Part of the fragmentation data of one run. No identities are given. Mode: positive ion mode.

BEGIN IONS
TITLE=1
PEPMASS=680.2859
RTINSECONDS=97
147.1064 4
337.1024 49
338.1071 14
342.0092 5
353.1970 5
365.0509 7
365.1355 100
366.1383 24
367.1380 7
478.4549 4
507.4965 5
666.1960 5
END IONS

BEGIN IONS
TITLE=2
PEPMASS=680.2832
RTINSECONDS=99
132.9695 4
309.1487 4
337.1031 49
337.1507 4
338.1106 6
365.1339 100
366.1381 22
367.1572 8
463.1182 4
546.0991 4
577.5935 4
627.1352 5
END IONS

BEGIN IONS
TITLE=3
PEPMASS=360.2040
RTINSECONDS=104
105.0327 35
106.0390 6
163.0751 100
164.0789 27
181.0794 5
198.1267 4
200.1441 5
211.0686 4
211.2449 4
215.0797 4
221.1169 4
250.0347 4
265.0497 4
301.1704 4
308.1846 5
317.1959 4
335.2258 4
343.0925 4
343.1544 10
END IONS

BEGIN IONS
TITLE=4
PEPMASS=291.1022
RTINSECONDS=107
91.0514 9
123.0439 69
123.0989 11
124.0462 9
131.0824 9
139.0384 100
147.0418 14
160.0599 9
161.0603 12
165.0546 47
181.0568 9
188.0705 18
189.0503 9
205.0986 15
207.0655 25
219.0873 9
231.0662 9
246.1230 15
249.0783 9
270.0615 9
273.0759 19
273.2206 10
END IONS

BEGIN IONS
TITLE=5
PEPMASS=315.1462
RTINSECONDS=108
91.9643 4
105.0332 36
106.0371 8
141.0895 5
149.0595 100
150.0621 15
151.0074 5
181.0632 5
185.0528 5
200.1806 4
203.0604 4
216.1249 4
229.1584 4
248.1298 6
257.1907 5
272.0125 4
278.0767 4
281.1422 5
310.0863 5
END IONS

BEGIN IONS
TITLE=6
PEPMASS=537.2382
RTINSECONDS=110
110.0763 9
149.0469 8
163.0752 12
225.1115 6
226.0253 6
227.1178 8
247.0442 6
273.1122 8
325.0883 9
327.1170 9
334.1236 7
337.1042 100
338.1077 5
365.1367 5
366.1358 6
376.0472 8
406.0465 7
433.4839 7
472.5496 9
495.0940 7
END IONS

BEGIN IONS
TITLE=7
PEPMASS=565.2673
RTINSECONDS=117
113.0734 6
158.0940 5
171.1037 6
189.0395 6
225.1083 15
295.1259 8
297.1297 6
337.0995 8
365.1364 100
366.1409 25
371.1167 6
415.2456 6
424.6949 7
450.5478 6
451.8698 6
458.2406 6
504.2011 6
514.7073 6
523.2366 7
526.1789 6
555.5306 8
563.7481 6
END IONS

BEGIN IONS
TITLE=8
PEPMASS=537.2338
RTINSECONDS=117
93.0430 6
104.0691 5
159.0004 6
167.0913 7
223.1007 11
225.1080 6
239.0378 5
244.0594 10
246.1825 7
258.9830 6
269.0987 7
296.1161 6
315.1384 6
318.2133 6
334.0948 6
337.1048 100
338.1083 11
339.1133 12
365.1345 11
479.1515 7
484.7213 6
499.5018 7
END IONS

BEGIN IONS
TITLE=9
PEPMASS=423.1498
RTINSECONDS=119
96.9458 11
115.0492 8
119.0486 10
123.0466 32
124.0494 8
139.0388 37
144.0573 9
147.0414 15
155.0165 8
165.0521 9
192.0421 8
199.8911 8
223.0935 30
225.1060 12
230.0640 9
259.0917 8
273.0709 15
291.0862 100
292.0873 12
293.0878 8
350.0913 10
385.0226 8
END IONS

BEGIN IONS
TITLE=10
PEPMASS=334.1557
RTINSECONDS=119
105.0319 42
106.0664 14
118.0664 48
122.0357 14
130.0668 14
131.0551 17
137.0622 40
139.0399 14
146.0569 14
148.9572 16
149.0610 100
150.0660 28
167.0738 25
172.0965 15
188.0048 14
205.0516 17
209.0623 14
215.1381 15
220.0627 21
279.1555 16
293.0543 15
305.6661 14
END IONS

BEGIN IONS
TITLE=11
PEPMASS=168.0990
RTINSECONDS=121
108.0187 14
109.0271 25
109.0652 15
111.0062 25
115.0099 9
117.0896 21
120.1257 7
121.0581 7
125.0591 13
125.0956 9
126.0326 20
127.0751 8
127.9148 8
131.1070 46
140.0547 9
141.0569 22
142.0549 8
149.1175 100
150.1189 25
151.0740 25
157.0483 8
160.0350 8
END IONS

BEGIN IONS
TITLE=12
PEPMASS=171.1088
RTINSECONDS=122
108.0704 13
108.0890 13
108.8718 13
109.0282 19
109.0678 22
110.0346 14
111.0098 21
111.0423 13
112.0431 15
123.0766 13
123.1144 13
126.0312 27
126.0729 14
129.0292 13
137.0472 14
138.0196 13
141.0533 100
142.0589 16
151.0409 15
151.0735 13
153.0916 20
169.0490 90
END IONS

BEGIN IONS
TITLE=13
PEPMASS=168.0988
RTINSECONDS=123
93.0314 8
95.0890 7
109.0283 7
109.0649 18
111.0087 18
112.0476 10
117.0893 20
118.1061 7
121.1017 7
124.9590 7
126.0309 24
129.0528 9
131.1071 30
133.0668 7
139.0759 14
140.0028 8
141.0552 32
149.1181 100
150.1186 13
151.0803 11
155.9884 8
166.0621 7
END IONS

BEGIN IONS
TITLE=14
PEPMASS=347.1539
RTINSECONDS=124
109.0274 10
110.0369 8
111.0432 8
125.0614 20
139.0398 20
143.1066 9
153.0564 26
154.0634 28
155.0363 8
163.0625 8
185.0808 100
186.0839 28
193.0482 15
211.0368 8
214.1208 9
233.0679 11
239.0930 9
288.1736 8
317.1024 8
329.0835 8
331.0972 9
345.1516 11
END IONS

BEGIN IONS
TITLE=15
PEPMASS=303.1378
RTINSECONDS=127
75.1084 5
94.0405 12
95.0457 6
117.0532 5
120.0886 6
122.0354 15
123.0387 7
129.1020 10
137.0594 100
138.0610 13
143.1233 5
152.0576 6
171.1145 5
175.0829 5
177.1173 5
198.0708 5
213.1595 5
221.0431 5
241.0837 8
268.0656 6
273.1143 7
301.1153 7
END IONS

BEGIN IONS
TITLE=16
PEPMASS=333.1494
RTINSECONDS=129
99.0520 8
105.0334 17
110.9878 8
121.9259 8
137.0592 36
149.0598 100
150.0643 20
153.1260 8
167.0716 41
168.0756 12
185.0788 13
198.0709 10
203.0691 9
207.0496 11
229.0879 9
240.1357 13
250.0002 9
259.0758 12
263.0821 10
267.1029 9
271.1116 9
311.0361 9
END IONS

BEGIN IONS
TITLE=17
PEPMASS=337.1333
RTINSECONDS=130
110.0692 70
125.0257 77
132.9719 77
159.0881 70
167.0810 67
170.1197 83
185.0773 67
186.1392 87
188.0675 77
192.1303 70
197.0563 70
200.0514 70
206.0514 77
268.0721 100
283.1596 90
292.7145 80
304.1003 80
311.0676 70
314.6867 87
327.1819 93
329.1341 87
335.1763 77
END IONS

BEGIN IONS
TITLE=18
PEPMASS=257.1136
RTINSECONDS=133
95.0619 43
98.0709 39
107.0858 49
111.0800 72
127.9777 36
133.0700 64
135.1183 39
137.0596 100
143.0900 42
144.0573 36
160.9090 36
173.1519 39
185.0773 61
185.1151 39
206.1636 37
209.0428 40
218.0615 42
219.0174 58
219.2093 82
226.0464 45
243.1300 37
245.0295 36
END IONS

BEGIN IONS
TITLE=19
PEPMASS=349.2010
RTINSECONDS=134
111.0451 14
125.0595 18
139.0371 16
153.0554 25
156.0357 8
165.0669 9
169.0452 12
183.0110 9
183.0836 8
185.0802 100
186.0855 20
202.0757 9
207.1039 8
211.0771 21
232.0709 8
235.0672 8
246.9849 9
249.0924 8
250.1354 8
269.1116 9
311.1362 13
347.1139 8
END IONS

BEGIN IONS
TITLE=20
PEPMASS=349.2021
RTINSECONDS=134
111.0454 8
125.0594 11
153.0540 23
154.0615 5
183.0783 5
185.0809 100
186.0823 11
187.0879 6
210.0820 4
211.0736 8
215.1007 5
253.0903 7
263.1420 4
275.1062 8
311.1254 7
323.0840 4
END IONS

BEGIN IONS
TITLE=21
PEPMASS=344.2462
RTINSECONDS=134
95.0096 9
105.0330 60
110.0358 10
125.0606 18
139.0401 8
153.0568 12
154.0654 8
163.0756 100
164.0786 27
177.1105 11
181.0527 9
185.0801 52
187.1101 9
188.1167 7
197.0893 13
200.1443 9
214.1192 18
246.1434 9
247.1437 8
282.1768 9
327.2003 32
328.2049 10
END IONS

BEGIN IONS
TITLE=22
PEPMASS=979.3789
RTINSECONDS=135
185.0846 11
194.0546 4
227.0930 6
232.0619 4
268.0657 7
299.1071 4
317.0845 8
349.1360 4
382.8605 4
445.1407 4
487.1455 4
496.2001 5
498.1445 9
501.1567 100
501.2587 4
502.1567 35
503.1612 10
730.8226 4
737.2390 8
737.7378 12
738.2370 5
738.7402 4
END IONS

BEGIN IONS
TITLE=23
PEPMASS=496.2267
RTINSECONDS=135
110.0723 7
115.0398 14
125.0552 16
133.0486 11
153.0548 19
154.0601 19
170.0562 8
185.0808 100
186.0827 17
194.0597 9
209.0828 20
227.0900 30
228.0978 10
263.0913 15
267.1214 13
281.1027 46
282.1026 10
299.1123 18
311.1165 13
317.1241 30
337.1075 7
347.1331 12
END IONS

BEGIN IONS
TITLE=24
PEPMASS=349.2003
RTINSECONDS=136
110.0368 24
121.0275 16
125.0574 22
129.0711 15
138.0314 14
146.0594 16
151.0345 16
153.0537 24
185.0798 100
186.0839 20
196.0891 16
201.1273 14
202.0844 14
211.0729 43
216.1078 16
218.0777 16
225.0925 28
231.0816 16
251.1104 29
277.1560 16
293.2014 16
347.2661 16
END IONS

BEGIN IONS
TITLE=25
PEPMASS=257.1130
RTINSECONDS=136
103.0837 22
111.0779 17
117.0924 17
125.0940 20
127.0034 17
129.1072 20
133.0648 100
137.0585 43
139.1136 19
146.0570 19
151.0809 17
153.1261 46
157.0931 17
163.0760 25
165.0917 49
166.0961 26
174.0532 18
201.0567 17
207.0983 21
217.0762 18
230.2601 20
248.1426 19
END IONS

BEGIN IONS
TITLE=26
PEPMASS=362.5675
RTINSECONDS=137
86.1004 12
105.0328 33
115.0419 10
129.1022 15
136.0737 11
143.1155 21
159.0305 9
163.0755 100
163.8609 10
164.0788 28
165.0806 18
171.1122 18
229.0669 12
231.1813 10
243.1023 10
243.1533 10
258.9894 10
338.8728 10
343.1571 15
358.1848 12
360.0953 10
360.2030 15
END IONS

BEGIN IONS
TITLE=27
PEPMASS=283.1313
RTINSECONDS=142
74.9792 32
120.0777 34
123.0791 47
127.1154 34
137.0891 32
138.0243 32
139.0470 37
149.1319 35
151.0808 32
159.1407 34
185.1259 37
223.2034 41
233.7642 38
237.0467 37
241.0114 44
256.0601 35
263.2368 35
265.0724 34
265.1395 59
268.1274 34
281.1002 40
281.1369 100
END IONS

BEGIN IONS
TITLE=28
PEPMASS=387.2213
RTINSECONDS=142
93.0487 9
95.0872 21
96.0883 10
108.0910 11
109.0316 10
110.0728 9
119.0892 13
121.0668 9
125.0902 13
133.0636 9
139.0845 9
149.0941 15
161.1333 11
189.1257 30
190.1349 9
207.1377 100
208.1416 35
213.1218 9
243.1501 10
260.8132 9
331.1935 9
371.2227 17
END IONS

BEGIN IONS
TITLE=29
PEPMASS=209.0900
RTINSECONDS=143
105.0343 53
107.0837 27
109.0254 28
109.0669 41
117.0704 26
123.0790 51
125.0635 51
125.0947 26
137.0961 30
142.0643 26
147.1168 53
148.0824 28
149.0591 95
149.0957 49
161.1300 36
164.1180 33
164.9878 27
167.0527 27
177.0538 27
185.0637 30
207.0961 49
207.1413 100
END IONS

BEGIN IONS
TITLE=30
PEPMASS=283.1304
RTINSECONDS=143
93.0641 28
112.9888 30
118.0427 31
120.0843 30
121.0996 38
125.0969 33
129.0009 28
136.0760 47
152.9636 31
153.0522 31
163.0829 28
168.9909 28
183.9321 32
205.1969 30
208.1382 30
216.0315 36
245.1198 35
259.0255 46
265.1390 62
279.0924 36
281.1004 41
281.1345 100
END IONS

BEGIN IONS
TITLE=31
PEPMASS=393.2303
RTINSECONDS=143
110.0722 31
110.9794 23
136.0736 20
152.0477 20
161.0553 22
167.0758 24
207.0923 18
209.0769 100
228.1348 25
233.9922 20
235.2867 20
237.1264 25
270.0682 19
276.0943 25
280.1031 18
293.0343 20
319.0792 19
323.0732 20
326.1469 18
328.1465 19
341.1055 20
350.7091 21
END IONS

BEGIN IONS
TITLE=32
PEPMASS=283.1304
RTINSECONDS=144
121.0996 36
125.0457 34
125.1026 36
139.0821 40
149.1222 34
153.0915 37
164.0313 39
167.1041 34
167.9946 36
181.0633 34
187.0381 42
193.0491 46
210.1251 39
219.1051 39
227.0549 39
241.0092 36
261.0444 45
265.1400 64
266.9955 39
267.1580 39
281.0456 40
281.1354 100
END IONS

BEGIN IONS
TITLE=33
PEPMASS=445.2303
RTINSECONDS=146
107.0846 5
111.0432 8
117.0732 4
119.0847 5
131.0864 13
145.1044 5
149.0591 5
159.0808 4
159.1191 5
171.0754 4
175.0748 4
187.1135 6
189.0920 6
193.0829 15
199.1142 4
211.1207 7
217.1262 5
247.1345 17
248.1350 5
265.1440 100
266.1458 13
267.1489 4
END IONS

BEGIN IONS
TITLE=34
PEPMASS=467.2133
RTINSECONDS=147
121.0449 72
149.0591 66
201.0059 78
201.1299 75
223.0875 100
225.1056 69
247.1367 69
253.2741 75
283.1578 72
287.0912 78
295.1620 72
297.1570 72
298.0900 78
311.0851 72
339.1875 75
357.1017 69
359.1826 72
387.1127 84
403.1430 78
425.2767 69
445.7196 72
464.2958 72
END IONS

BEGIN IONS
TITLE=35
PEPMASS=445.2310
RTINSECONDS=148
247.1331 22
265.1439 100
266.1470 18
END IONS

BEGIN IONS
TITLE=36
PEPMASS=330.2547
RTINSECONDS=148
105.0332 38
107.0491 22
108.0620 8
131.0499 9
141.0706 8
144.0563 8
149.0593 100
150.0628 17
163.0599 9
171.1471 10
173.0581 10
181.1221 9
197.1008 8
199.1392 8
201.1233 11
204.1272 8
215.0775 17
215.1049 13
233.0819 8
274.0495 8
283.1494 11
311.0955 8
END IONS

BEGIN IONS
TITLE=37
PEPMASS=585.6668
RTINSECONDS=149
110.0743 94
126.0534 83
129.1032 100
159.1122 91
181.0580 72
187.1061 72
187.1306 64
189.0865 87
217.0814 77
229.1212 60
253.0867 89
255.1382 83
298.1406 96
307.1139 77
337.0994 74
355.1242 64
366.1439 64
445.7531 60
480.2161 79
539.8082 79
577.2656 83
579.6313 75
END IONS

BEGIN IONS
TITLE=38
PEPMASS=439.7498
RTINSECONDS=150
123.0372 7
130.1099 8
150.0901 7
208.1095 8
223.0311 9
250.0630 8
255.0715 9
282.1734 8
296.1398 9
327.1782 14
340.1549 8
348.1110 8
356.1254 10
423.9614 8
430.4693 17
430.9211 9
430.9706 8
434.9922 8
437.0723 9
437.2333 100
438.1869 8
438.2378 48
END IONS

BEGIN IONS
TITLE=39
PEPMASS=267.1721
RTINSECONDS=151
100.9967 36
105.0389 33
107.0866 36
125.0946 35
130.0713 36
130.9868 33
137.0774 40
146.0315 35
151.0368 43
160.0576 33
165.0924 44
181.0686 36
189.0504 36
189.1296 43
203.0860 40
205.1228 35
208.1066 38
247.1036 35
251.1237 36
265.1049 100
265.1366 35
265.2569 38
END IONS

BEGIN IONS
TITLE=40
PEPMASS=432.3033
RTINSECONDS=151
133.0844 35
177.1131 19
187.0665 6
219.1227 6
221.1382 26
225.1086 4
303.0790 5
327.2011 6
328.1992 4
371.2232 6
415.2538 100
416.2529 22
430.2136 4
END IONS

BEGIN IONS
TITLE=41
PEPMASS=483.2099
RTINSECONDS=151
109.0648 50
122.0399 39
134.0517 39
137.0562 100
150.0536 32
171.1326 32
177.0722 37
191.1201 36
220.1216 32
244.0686 43
252.0636 36
255.0634 46
259.0788 32
267.1664 64
279.1719 39
283.1507 41
287.0810 33
297.1106 75
315.1175 36
422.2232 34
468.2275 33
481.2410 41
END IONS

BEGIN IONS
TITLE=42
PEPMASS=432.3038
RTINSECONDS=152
104.1076 7
133.0861 58
134.0879 13
177.1121 36
178.1193 5
195.1229 6
199.1467 7
221.1384 32
222.1352 7
265.1606 8
266.1683 9
283.1718 7
299.1758 8
309.1992 11
327.2007 10
364.7091 6
371.2257 11
415.2564 100
416.2559 28
417.2599 6
429.2078 10
430.2097 8
END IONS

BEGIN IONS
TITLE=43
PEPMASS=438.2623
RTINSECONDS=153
111.0841 48
117.0919 48
156.0902 50
174.0504 55
211.1004 52
223.1558 50
229.1528 60
235.1402 50
239.1255 100
243.0849 55
244.1307 52
296.1158 55
303.1128 55
305.1552 64
308.1344 55
336.1693 60
346.8286 55
383.2298 50
407.4581 67
431.9453 57
435.9732 55
436.2828 57
END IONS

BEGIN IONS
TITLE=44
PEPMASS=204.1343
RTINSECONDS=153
88.0746 5
97.1025 6
102.0546 6
121.0668 7
124.9879 5
125.0936 5
128.9490 5
132.1011 10
141.0919 6
143.1057 29
149.0947 7
152.9857 5
158.1173 100
159.1196 6
163.9524 5
168.0410 5
173.0237 5
183.9644 5
184.0939 7
189.0750 6
202.1768 8
END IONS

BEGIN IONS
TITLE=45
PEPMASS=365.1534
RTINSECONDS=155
105.0430 11
106.0378 11
115.0888 12
131.0005 13
138.0382 12
170.0600 11
175.0460 12
184.0723 13
188.0892 12
198.0847 11
218.1437 11
229.1239 12
231.0599 20
232.1223 12
234.1228 32
244.1158 12
251.1458 13
253.9517 13
254.1736 13
275.0973 12
295.1518 13
363.1977 100
END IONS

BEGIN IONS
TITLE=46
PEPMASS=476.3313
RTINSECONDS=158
133.0857 35
175.0975 5
177.1116 22
221.1379 10
265.1618 10
275.0610 4
371.2260 8
391.1124 4
415.2514 12
459.2785 100
460.2798 29
461.2854 7
END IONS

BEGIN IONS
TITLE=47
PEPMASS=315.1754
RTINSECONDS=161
105.0329 23
120.0801 14
123.0174 8
140.0641 7
149.0599 100
150.0625 26
190.0771 9
211.0738 32
212.0796 14
225.0916 9
236.0786 47
237.0912 16
238.0933 16
250.1156 7
259.1152 8
273.0392 17
279.1385 25
280.1381 19
295.1306 9
297.1462 11
305.0894 14
313.1384 9
END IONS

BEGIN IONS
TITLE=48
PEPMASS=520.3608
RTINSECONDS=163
133.0842 29
177.1124 31
178.1130 5
219.1040 4
219.1223 9
221.1373 8
239.0900 4
265.1678 12
309.1828 7
415.2611 5
459.2842 6
498.5015 5
503.3072 100
504.3150 29
505.3142 11
507.4977 4
518.2351 7
END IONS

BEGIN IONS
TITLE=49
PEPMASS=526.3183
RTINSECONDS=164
106.0337 37
140.0472 41
147.0462 39
181.0500 72
199.0627 37
219.1034 42
225.0818 45
268.0809 100
291.9326 42
298.0352 41
315.1454 36
331.0995 41
339.0887 37
343.1049 50
393.0782 36
394.7083 42
441.0639 37
446.1354 37
476.0357 44
501.2719 36
506.2731 37
523.6186 45
END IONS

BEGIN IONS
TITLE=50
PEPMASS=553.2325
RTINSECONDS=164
121.0865 5
171.1145 6
181.0454 6
194.0755 5
214.1079 5
239.0944 11
297.1194 6
311.2641 5
333.9966 5
337.1038 100
338.1092 23
339.1180 5
339.1509 5
370.2017 5
383.1678 6
410.6635 5
447.1523 5
447.7411 6
531.5333 5
550.5039 5
551.0079 5
551.2926 7
END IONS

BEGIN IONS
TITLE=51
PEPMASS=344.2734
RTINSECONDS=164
103.0816 7
105.0334 50
106.0337 8
110.0346 7
148.0872 6
163.0742 100
164.0792 14
181.0506 28
182.0450 9
183.1107 10
185.1628 12
199.0627 7
199.1889 7
206.0551 6
213.1616 9
236.0957 6
237.1049 6
248.0924 7
269.0790 7
309.1698 7
325.0935 15
329.1919 9
END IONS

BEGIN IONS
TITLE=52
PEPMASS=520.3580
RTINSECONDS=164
133.0841 33
177.1078 21
181.0045 10
219.1009 18
233.0490 12
256.9646 11
267.1627 11
281.1344 13
282.1294 10
283.1496 10
309.1841 11
344.6991 11
365.1402 16
386.7100 11
400.1504 10
457.2535 11
498.5026 14
503.3057 100
504.3076 46
505.3088 16
512.2606 10
518.1994 13
END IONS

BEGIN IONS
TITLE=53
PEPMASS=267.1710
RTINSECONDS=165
103.0695 19
111.0905 22
115.0568 19
121.1010 19
122.0797 21
123.0857 21
157.0397 25
161.1008 20
165.0848 20
167.0812 100
184.1614 23
203.0606 22
207.1125 21
223.1363 20
227.0549 24
229.2197 20
233.1535 30
236.0804 22
253.2204 21
258.0814 25
265.1029 44
265.1396 84
END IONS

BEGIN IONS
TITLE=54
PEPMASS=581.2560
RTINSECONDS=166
115.0910 7
137.0565 7
158.0765 6
184.0697 6
233.1180 21
239.0888 12
265.1416 7
267.1573 6
268.1589 8
280.1630 6
319.1147 6
336.2825 6
337.1055 15
365.1356 100
366.1378 34
367.1398 7
401.1536 20
402.1672 6
403.1725 21
417.1549 13
419.1683 10
420.1687 6
END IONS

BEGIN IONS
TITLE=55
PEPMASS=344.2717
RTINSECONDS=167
105.0335 46
106.0364 9
125.0969 6
132.1027 10
133.0040 6
133.1026 6
140.0481 8
151.0418 7
163.0755 100
164.0772 16
181.0504 31
185.1660 65
186.1683 16
199.0601 8
213.1589 46
214.1613 11
231.1705 33
232.1659 8
293.1721 8
317.8871 6
325.0941 7
326.0911 6
END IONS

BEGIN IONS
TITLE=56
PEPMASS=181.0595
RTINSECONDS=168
74.9672 17
93.0680 19
95.0118 36
97.9654 22
98.0650 16
104.0550 18
107.0867 16
108.0212 18
110.0383 31
113.9951 17
123.0079 16
123.0433 18
124.9725 16
128.0453 18
138.0314 25
139.0494 15
139.9865 15
153.0554 100
154.0575 28
154.9943 15
161.1008 17
171.0657 34
END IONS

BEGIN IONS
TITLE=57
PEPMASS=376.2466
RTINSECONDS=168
105.0553 9
122.0358 8
130.0510 8
167.0706 13
169.1318 28
170.1397 12
183.1510 8
207.0672 36
211.9392 8
213.1655 14
217.1375 100
218.1352 14
219.1306 8
229.0940 8
245.1330 51
246.1340 17
263.1423 71
264.1497 12
305.1763 9
333.1358 9
361.1244 13
374.1875 9
END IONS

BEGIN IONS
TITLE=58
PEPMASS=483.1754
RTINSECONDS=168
116.0722 5
125.0258 5
140.0453 10
143.0901 5
151.0395 7
153.0531 7
163.0703 5
166.0623 5
166.0879 5
181.0495 100
182.0531 10
199.0580 24
207.0735 8
231.0617 16
239.0948 8
249.0728 7
265.1058 6
265.1353 7
325.0930 10
326.0932 6
343.1021 9
344.1114 5
END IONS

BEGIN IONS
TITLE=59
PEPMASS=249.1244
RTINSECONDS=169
115.0524 36
116.0632 73
117.0673 43
119.0495 26
129.0715 67
131.0507 29
135.0782 30
137.0567 26
141.0703 77
143.1068 26
145.0663 29
159.0795 100
160.0510 54
163.0780 27
171.0457 47
175.1173 26
187.0743 77
189.0673 27
218.0911 28
224.1106 30
231.1013 52
247.0976 34
END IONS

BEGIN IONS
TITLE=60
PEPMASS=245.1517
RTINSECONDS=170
91.0553 17
97.0667 11
97.0982 14
107.0861 25
124.9836 11
125.0956 100
126.1007 29
143.1019 15
153.0907 21
169.0918 14
171.1005 96
172.1086 30
183.1042 25
189.1115 86
191.1010 14
192.1056 10
193.1246 13
199.0656 10
203.0681 11
211.1341 23
215.0420 11
227.1261 21
END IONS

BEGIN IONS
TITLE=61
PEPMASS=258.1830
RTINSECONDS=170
95.0858 28
105.0349 33
116.0636 28
116.9091 29
119.0389 28
132.0678 29
140.0830 28
153.1335 28
155.1082 33
160.0622 100
172.0612 52
180.0909 29
186.0864 33
188.0573 43
194.0562 28
197.1150 33
199.1290 28
201.1047 28
210.1454 41
212.1303 30
240.1687 30
251.0735 32
END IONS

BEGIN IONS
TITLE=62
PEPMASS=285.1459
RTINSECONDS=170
121.0275 75
121.0603 78
123.0417 61
125.0994 75
141.0944 67
159.0867 69
163.0424 67
175.1120 100
196.0751 67
211.0919 67
217.1055 72
231.1783 86
244.2397 64
249.1502 72
251.1334 94
257.0530 64
259.0844 64
265.0629 64
267.0282 64
267.0542 78
267.1355 64
268.1569 64
END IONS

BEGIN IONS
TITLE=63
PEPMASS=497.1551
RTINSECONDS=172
129.1049 5
140.0465 9
153.0554 12
156.0704 8
163.1324 6
181.0492 100
182.0502 12
182.0761 6
199.0619 20
267.1588 19
272.0979 6
303.0798 5
306.0904 6
325.0912 9
337.1013 35
338.1092 8
343.1024 19
344.1003 7
359.2278 5
480.2095 5
495.1808 12
495.2646 5
END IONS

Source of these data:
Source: Homo sapiens
Instrument: maXis
Study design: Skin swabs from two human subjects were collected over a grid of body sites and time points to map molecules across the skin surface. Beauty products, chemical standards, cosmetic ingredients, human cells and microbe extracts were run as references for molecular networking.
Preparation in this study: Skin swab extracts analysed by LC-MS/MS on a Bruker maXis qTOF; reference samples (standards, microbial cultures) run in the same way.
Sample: material: skin swab
Study: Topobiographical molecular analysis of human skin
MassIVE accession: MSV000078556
